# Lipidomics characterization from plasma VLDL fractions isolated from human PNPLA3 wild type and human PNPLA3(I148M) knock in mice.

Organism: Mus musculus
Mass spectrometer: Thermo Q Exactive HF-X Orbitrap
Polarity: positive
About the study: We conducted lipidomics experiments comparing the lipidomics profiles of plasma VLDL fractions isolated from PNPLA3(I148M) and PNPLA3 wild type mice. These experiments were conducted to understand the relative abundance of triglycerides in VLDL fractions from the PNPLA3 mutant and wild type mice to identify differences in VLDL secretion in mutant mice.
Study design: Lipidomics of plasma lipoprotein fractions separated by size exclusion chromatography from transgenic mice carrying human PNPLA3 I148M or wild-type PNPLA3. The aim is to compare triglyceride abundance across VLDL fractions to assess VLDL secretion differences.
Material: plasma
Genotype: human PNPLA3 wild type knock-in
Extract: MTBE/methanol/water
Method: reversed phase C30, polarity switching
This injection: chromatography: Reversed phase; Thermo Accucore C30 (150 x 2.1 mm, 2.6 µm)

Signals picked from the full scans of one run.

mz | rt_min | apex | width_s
703.6588 | 12.91 | 2.6e5 | 8
268.1097 | 12.91 | 2.3e5 | 13
719.6507 | 12.91 | 2.0e5 | 5
805.5564 | 12.93 | 5.8e5 | 14
672.5253 | 12.93 | 2.9e5 | 5
411.3508 | 12.93 | 2.8e5 | 14
208.0394 | 12.93 | 2.7e5 | 8
745.6941 | 12.93 | 2.6e5 | 14
344.2277 | 12.93 | 2.5e5 | 12
700.6404 | 12.93 | 2.4e5 | 14
267.2178 | 12.93 | 2.0e5 | 6
637.6254 | 12.93 | 2.0e5 | 11
399.3079 | 12.93 | 1.9e5 | 11
816.5909 | 12.94 | 7.3e5 | 12
830.5671 | 12.94 | 7.0e5 | 11
733.5068 | 12.94 | 6.3e5 | 10
701.4104 | 12.94 | 5.5e5 | 11
556.4424 | 12.94 | 4.5e5 | 379
722.5287 | 12.94 | 3.4e5 | 13
859.7602 | 12.94 | 3.2e5 | 9
828.5525 | 12.94 | 3.0e5 | 10
339.1389 | 12.94 | 2.7e5 | 9
665.6013 | 12.94 | 2.5e5 | 8
288.2531 | 12.94 | 2.4e5 | 12
406.3292 | 12.94 | 2.2e5 | 12
812.5556 | 12.94 | 2.1e5 | 4
279.0931 | 12.94 | 2.1e5 | 14
699.6384 | 12.94 | 2.0e5 | 11
313.1979 | 12.94 | 1.7e5 | 6
708.5104 | 12.96 | 4.2e5 | 4
628.4991 | 12.96 | 3.4e5 | 13
658.5970 | 12.96 | 3.2e5 | 13
283.1756 | 12.96 | 2.4e5 | 11
300.2016 | 12.96 | 2.3e5 | 13
254.1244 | 12.96 | 2.3e5 | 12
876.7593 | 12.96 | 2.0e5 | 5
290.2688 | 12.97 | 4.6e5 | 73
392.3134 | 12.97 | 2.9e5 | 10
367.3246 | 12.97 | 2.8e5 | 12
223.0699 | 12.97 | 2.5e5 | 12
253.2021 | 12.97 | 2.4e5 | 9
683.4915 | 12.97 | 2.4e5 | 12
207.1602 | 12.97 | 2.2e5 | 12
237.0960 | 12.97 | 2.1e5 | 11
336.3260 | 12.97 | 2.1e5 | 10
354.3363 | 12.97 | 2.0e5 | 12
339.3450 | 12.97 | 1.9e5 | 4
443.3345 | 12.97 | 1.9e5 | 8
325.1614 | 12.97 | 1.7e5 | 12
721.6212 | 12.97 | 1.7e5 | 5
265.1659 | 12.97 | 1.7e5 | 6
679.6360 | 12.97 | 1.7e5 | 5
729.6618 | 12.98 | 9.2e5 | 12
239.1495 | 12.98 | 8.3e5 | 12
327.2503 | 12.98 | 7.0e5 | 11
408.3083 | 12.98 | 5.4e5 | 12
223.1552 | 12.98 | 5.1e5 | 14
739.5736 | 12.98 | 3.8e5 | 9
279.2178 | 12.98 | 3.5e5 | 11
734.5105 | 12.98 | 3.3e5 | 10
493.4731 | 12.98 | 3.2e5 | 13
253.1408 | 12.98 | 3.0e5 | 67
209.1024 | 12.98 | 2.9e5 | 13
251.1500 | 12.98 | 2.8e5 | 12
293.2334 | 12.98 | 2.5e5 | 12
765.5340 | 12.98 | 2.5e5 | 6
299.1098 | 12.98 | 2.4e5 | 9
269.1720 | 12.98 | 2.3e5 | 10
227.1754 | 12.98 | 2.3e5 | 12
230.2479 | 12.98 | 2.2e5 | 8
374.3029 | 12.98 | 2.1e5 | 6
260.1353 | 12.98 | 2.0e5 | 16
213.0868 | 12.98 | 2.0e5 | 9
202.1430 | 12.98 | 2.0e5 | 13
551.2410 | 12.98 | 1.9e5 | 7
229.1546 | 12.98 | 1.9e5 | 9
281.1220 | 12.98 | 1.8e5 | 5
221.1396 | 12.98 | 1.8e5 | 8
241.1658 | 12.98 | 1.8e5 | 9
267.1568 | 12.98 | 1.8e5 | 8
201.1346 | 13.00 | 1.0e6 | 18
261.1096 | 13.00 | 7.6e5 | 12
801.4953 | 13.00 | 6.3e5 | 8
239.1865 | 13.00 | 5.9e5 | 12
721.5883 | 13.00 | 4.6e5 | 7
273.1669 | 13.00 | 4.4e5 | 12
204.0980 | 13.00 | 4.4e5 | 11
817.5941 | 13.00 | 4.1e5 | 9
776.5492 | 13.00 | 4.0e5 | 8
365.1358 | 13.00 | 3.6e5 | 11
743.6774 | 13.00 | 3.3e5 | 8
285.1308 | 13.00 | 3.1e5 | 11
281.1970 | 13.00 | 3.1e5 | 14
255.1565 | 13.00 | 2.9e5 | 10
355.2817 | 13.00 | 2.7e5 | 11
256.1754 | 13.00 | 2.5e5 | 13
283.0799 | 13.00 | 2.5e5 | 12
393.3204 | 13.00 | 2.4e5 | 13
243.1565 | 13.00 | 2.3e5 | 9
279.1064 | 13.00 | 2.3e5 | 11
